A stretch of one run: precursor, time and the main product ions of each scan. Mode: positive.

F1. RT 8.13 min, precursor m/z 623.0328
125.992|115 186.964|82 289.943|171 290.930|118 309.954|96
329.956|88 331.954|190 349.964|125 351.962|193 353.954|105
393.972|456 413.977|220 415.973|207 455.988|269 475.994|376
477.991|340 540.008|809 541.009|89 558.017|301 623.031|1000

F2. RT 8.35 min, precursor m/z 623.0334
125.993|100 269.938|116 274.933|94 287.946|137 289.943|155
290.928|102 291.938|81 331.954|229 333.949|95 351.959|175
353.956|134 373.964|98 393.970|412 413.977|260 415.971|245
455.988|229 475.993|275 477.988|454 540.007|763 558.017|271
623.031|1000

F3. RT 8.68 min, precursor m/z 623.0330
125.991|91 269.937|126 289.945|137 290.928|85 329.959|92
331.953|237 351.961|151 373.964|76 393.971|342 413.979|209
415.973|168 455.990|233 457.981|98 475.995|278 477.989|392
540.006|672 558.017|238 623.031|1000

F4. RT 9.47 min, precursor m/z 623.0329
125.992|73 269.937|86 287.948|66 289.944|115 290.928|87
291.939|74 309.951|59 311.949|66 329.959|68 331.954|232
333.950|85 351.961|162 352.944|61 353.957|85 373.966|77
393.971|410 395.967|71 413.977|279 415.973|233 455.987|332
457.984|113 475.994|364 477.990|522 478.990|70 540.007|1000
541.010|116 558.018|393 623.034|379

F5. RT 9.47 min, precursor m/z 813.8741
86.097|64 249.123|55 277.118|78 813.873|1000

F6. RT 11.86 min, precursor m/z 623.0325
125.992|115 269.937|109 287.946|109 289.943|156 290.926|130
291.939|126 331.954|225 333.951|135 351.960|192 353.957|110
393.971|390 413.976|253 415.973|193 455.990|315 475.993|342
477.989|455 540.006|789 558.017|314 623.031|1000

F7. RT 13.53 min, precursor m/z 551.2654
184.073|60 236.149|94 367.320|55 520.245|52 521.253|216
523.269|75 551.264|1000

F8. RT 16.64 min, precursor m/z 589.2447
460.226|28 484.226|30 485.233|113 486.237|37 505.224|46
529.224|127 530.229|117 531.236|44 533.255|206 587.227|109
589.243|1000

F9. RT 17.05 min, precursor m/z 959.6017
533.255|579 534.258|222 535.270|1000 536.273|348 537.277|51

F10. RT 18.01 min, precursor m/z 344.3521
74.060|259 344.352|1000

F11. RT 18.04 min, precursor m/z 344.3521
74.060|299 344.352|1000

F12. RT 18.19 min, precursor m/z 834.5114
137.059|211 184.073|923 231.174|83 249.185|185 277.180|1000
278.183|179 341.305|60 364.213|54 617.476|117 618.481|46
649.501|113 650.504|49 802.482|92 834.510|440

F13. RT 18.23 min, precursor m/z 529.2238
442.213|47 456.230|189 457.236|87 458.241|41 529.223|1000

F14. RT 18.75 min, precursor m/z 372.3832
74.060|229 129.054|46 372.383|1000

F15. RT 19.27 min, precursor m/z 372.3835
74.060|249 372.383|1000

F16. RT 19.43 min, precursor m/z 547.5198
95.085|41 210.185|1000 211.188|144 227.211|160 547.517|297

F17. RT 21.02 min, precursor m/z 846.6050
104.107|597 132.102|251 184.073|44 846.607|1000

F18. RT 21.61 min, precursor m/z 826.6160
86.096|44 104.107|715 132.102|269 184.074|335 826.614|1000

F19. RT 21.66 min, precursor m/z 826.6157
104.107|753 105.111|52 132.102|273 184.074|503 826.617|1000

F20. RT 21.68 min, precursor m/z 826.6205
104.107|699 132.101|235 178.108|49 184.073|458 826.617|1000

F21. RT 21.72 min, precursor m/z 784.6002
184.073|1000 185.075|46 236.149|85 498.379|51 784.601|392

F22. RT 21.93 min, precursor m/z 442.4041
81.070|122 93.069|58 95.086|72 107.086|66 109.100|37
118.086|42 121.102|41 184.074|104 442.404|1000

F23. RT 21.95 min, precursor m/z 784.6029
86.096|47 184.074|1000 185.077|61 236.150|105 520.364|50
784.606|331

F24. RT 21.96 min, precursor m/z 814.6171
104.107|151 184.073|514 236.149|54 811.623|122 812.623|115
814.619|1000

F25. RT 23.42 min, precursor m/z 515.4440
515.442|1000

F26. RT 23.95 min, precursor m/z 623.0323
125.992|115 184.073|371 289.944|215 290.929|148 291.938|100
329.960|133 331.955|243 351.960|171 393.971|324 395.969|115
413.978|221 415.973|226 455.987|291 475.994|307 477.989|427
540.007|781 558.016|244 623.031|1000

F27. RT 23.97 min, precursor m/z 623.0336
184.074|552 269.939|178 289.945|216 331.954|286 351.960|152
393.972|399 413.977|226 415.973|217 455.989|345 475.998|231
477.991|463 540.007|793 558.018|257 623.032|1000

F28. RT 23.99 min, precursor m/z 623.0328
125.991|100 184.074|445 269.937|132 287.949|122 289.945|210
290.928|114 331.956|279 351.959|177 393.970|510 413.979|249
415.973|206 455.988|234 475.994|275 477.991|386 540.007|691
558.017|322 623.032|1000

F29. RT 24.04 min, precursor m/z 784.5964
86.097|49 184.074|1000 185.076|59 276.268|294 277.272|57
604.566|62 766.617|148 767.620|60

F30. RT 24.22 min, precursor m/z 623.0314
125.992|128 248.980|79 269.937|121 287.949|102 289.944|232
290.927|112 291.939|77 309.953|76 311.950|83 329.959|85
331.954|256 333.950|89 351.961|204 353.956|131 371.969|86
373.962|80 393.970|506 395.967|86 413.977|295 415.972|226
455.988|287 457.983|106 475.993|358 477.990|455 540.008|862
541.009|106 558.017|329 623.031|1000

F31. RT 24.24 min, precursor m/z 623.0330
125.992|135 186.963|81 267.941|85 269.937|143 287.949|89
289.944|236 290.928|115 291.939|145 292.922|63 331.954|297
333.949|102 351.960|179 353.953|79 393.972|477 395.966|68
413.977|318 415.973|244 455.989|312 457.982|90 475.994|346
477.991|431 540.007|832 541.010|103 558.018|281 623.032|1000

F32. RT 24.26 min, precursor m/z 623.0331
125.991|158 267.941|95 269.937|149 274.932|104 287.948|98
289.943|284 290.928|107 291.938|114 309.953|93 311.947|91
329.959|99 331.953|336 333.950|87 351.959|261 353.957|109
373.964|103 393.971|535 395.967|94 413.978|346 415.972|295
455.987|335 457.984|106 475.994|350 477.990|473 540.006|880
541.007|95 558.018|328 623.031|1000

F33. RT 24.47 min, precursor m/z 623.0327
125.991|172 267.942|85 269.937|161 274.930|114 287.949|113
289.944|216 290.926|98 291.940|107 311.947|89 329.958|119
331.954|403 333.949|127 351.960|272 353.959|144 371.967|85
373.966|113 393.971|539 395.966|88 413.978|338 415.973|240
455.988|376 457.983|119 475.994|410 477.989|510 540.007|980
541.008|112 558.017|359 623.031|1000

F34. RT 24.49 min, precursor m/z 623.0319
125.992|153 267.940|83 269.937|152 287.948|108 289.944|259
290.927|98 291.938|138 309.952|88 311.948|97 329.957|84
331.954|319 333.950|121 349.964|83 351.961|236 352.947|110
353.956|122 373.966|86 393.971|482 413.976|293 415.973|265
455.987|343 457.985|82 475.994|384 477.990|460 540.008|907
541.011|110 558.016|295 623.031|1000

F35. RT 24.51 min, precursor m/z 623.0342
125.992|149 269.937|179 274.933|99 287.950|94 289.943|289
290.928|147 291.938|123 309.951|86 311.948|115 329.958|125
331.952|395 333.949|112 349.964|95 351.959|246 353.956|156
373.965|95 393.971|588 395.968|98 413.977|368 415.973|293
455.989|407 457.985|124 475.994|396 477.991|601 540.006|945
541.009|95 558.017|361 623.031|1000

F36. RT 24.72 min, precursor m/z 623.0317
125.992|158 267.943|99 269.937|150 274.933|120 287.949|110
289.943|210 290.927|101 291.940|147 292.924|96 311.947|103
329.959|126 331.955|389 333.950|119 351.960|220 353.957|119
373.965|114 393.971|572 395.967|113 413.978|316 415.972|249
455.989|280 457.984|117 475.995|466 477.990|539 540.007|929
541.010|117 558.018|380 623.032|1000

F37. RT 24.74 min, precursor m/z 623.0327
125.992|159 269.937|140 274.932|102 287.949|93 289.943|185
290.927|139 291.939|129 292.925|99 309.952|86 311.949|98
329.960|76 331.954|336 333.948|91 351.961|229 353.957|120
373.964|86 393.971|524 395.966|77 413.977|338 415.973|230
455.988|316 457.983|93 475.994|394 477.990|529 540.007|861
541.007|122 558.017|302 623.032|1000

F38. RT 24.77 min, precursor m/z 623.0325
125.991|133 269.937|191 274.932|108 287.947|98 289.944|244
290.927|162 291.940|106 309.951|94 311.949|104 329.959|98
331.955|322 333.951|91 349.966|89 351.959|193 352.945|103
353.957|134 373.967|128 393.972|516 413.978|366 415.973|305
455.988|392 457.985|99 475.995|372 477.991|544 540.007|958
541.010|129 558.018|340 623.030|1000

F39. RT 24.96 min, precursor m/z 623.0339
125.991|100 267.942|78 269.937|141 274.933|82 289.943|158
290.927|132 291.940|96 311.947|71 329.959|91 331.954|267
333.950|109 349.966|78 351.960|184 353.955|104 373.966|71
391.973|72 393.971|396 395.968|87 413.977|249 415.974|195
455.989|298 457.986|91 475.994|296 477.989|459 540.007|798
541.008|141 558.019|308 623.031|1000

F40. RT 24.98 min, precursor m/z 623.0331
125.992|188 269.938|161 274.931|78 287.949|92 289.943|233
290.926|113 291.938|134 292.924|83 309.951|80 329.959|125
331.954|347 333.949|116 351.960|232 352.944|77 353.956|115
373.965|98 393.971|492 395.967|105 413.977|280 415.973|293
455.988|347 457.985|123 475.994|407 477.990|523 540.006|957
541.006|137 558.018|368 623.031|1000

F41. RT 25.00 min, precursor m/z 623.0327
125.992|159 245.937|92 248.980|101 267.942|92 269.938|196
274.933|95 287.950|104 289.943|210 290.927|158 291.939|150
311.947|99 329.960|133 331.955|313 333.950|116 351.961|265
353.957|104 373.965|135 393.971|594 413.977|361 415.973|277
455.989|325 457.987|115 475.995|397 477.990|568 540.007|915
541.009|102 558.018|312 623.032|1000

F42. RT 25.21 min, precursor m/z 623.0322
274.932|88 289.944|146 291.938|136 329.956|121 331.955|277
351.960|159 373.964|106 393.971|443 413.978|286 415.973|239
455.988|176 475.995|282 477.990|456 540.006|675 558.018|290
623.031|1000

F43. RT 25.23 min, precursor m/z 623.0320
125.992|204 186.964|85 204.975|82 269.938|166 274.933|112
287.950|91 289.942|273 290.928|191 291.939|114 329.957|127
331.954|344 333.951|110 349.965|83 351.961|287 353.956|153
373.966|160 393.970|504 413.977|356 415.973|286 455.988|325
457.985|147 475.996|430 477.990|626 540.007|905 558.018|351
623.032|1000

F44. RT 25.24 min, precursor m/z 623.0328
125.992|162 269.937|131 289.944|142 290.929|100 291.938|120
329.960|87 331.954|241 333.950|129 351.961|152 353.957|97
373.966|87 393.972|362 413.978|236 415.975|155 455.988|229
475.995|306 477.992|351 540.008|646 558.020|164 623.033|1000

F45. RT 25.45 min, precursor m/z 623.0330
125.992|211 269.937|152 287.947|106 289.943|170 290.927|125
291.939|90 311.947|124 331.957|337 351.963|215 352.943|108
393.970|600 413.976|293 415.976|264 455.988|339 475.995|347
477.990|452 540.007|850 558.021|245 623.031|1000

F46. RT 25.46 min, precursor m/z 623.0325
125.992|122 269.939|149 289.944|219 291.941|148 331.955|232
333.951|99 351.960|226 353.957|119 393.970|472 413.978|240
415.973|238 455.989|249 457.984|92 475.995|323 477.989|468
540.006|790 558.018|319 623.033|1000

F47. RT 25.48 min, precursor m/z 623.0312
125.992|142 269.938|129 287.948|130 289.944|253 290.929|144
291.939|161 331.954|373 349.964|117 351.960|237 393.970|534
413.976|261 415.974|332 455.986|302 475.996|340 477.991|500
540.008|828 558.017|293 623.032|1000

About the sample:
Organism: Orbicella faveolata
Instrument: impact II
Preparation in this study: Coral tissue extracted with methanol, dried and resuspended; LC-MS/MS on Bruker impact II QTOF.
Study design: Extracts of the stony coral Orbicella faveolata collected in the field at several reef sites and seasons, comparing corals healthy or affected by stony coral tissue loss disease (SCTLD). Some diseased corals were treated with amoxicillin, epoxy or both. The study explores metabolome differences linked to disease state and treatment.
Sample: time: Winter; material: coral tissue extract
Title: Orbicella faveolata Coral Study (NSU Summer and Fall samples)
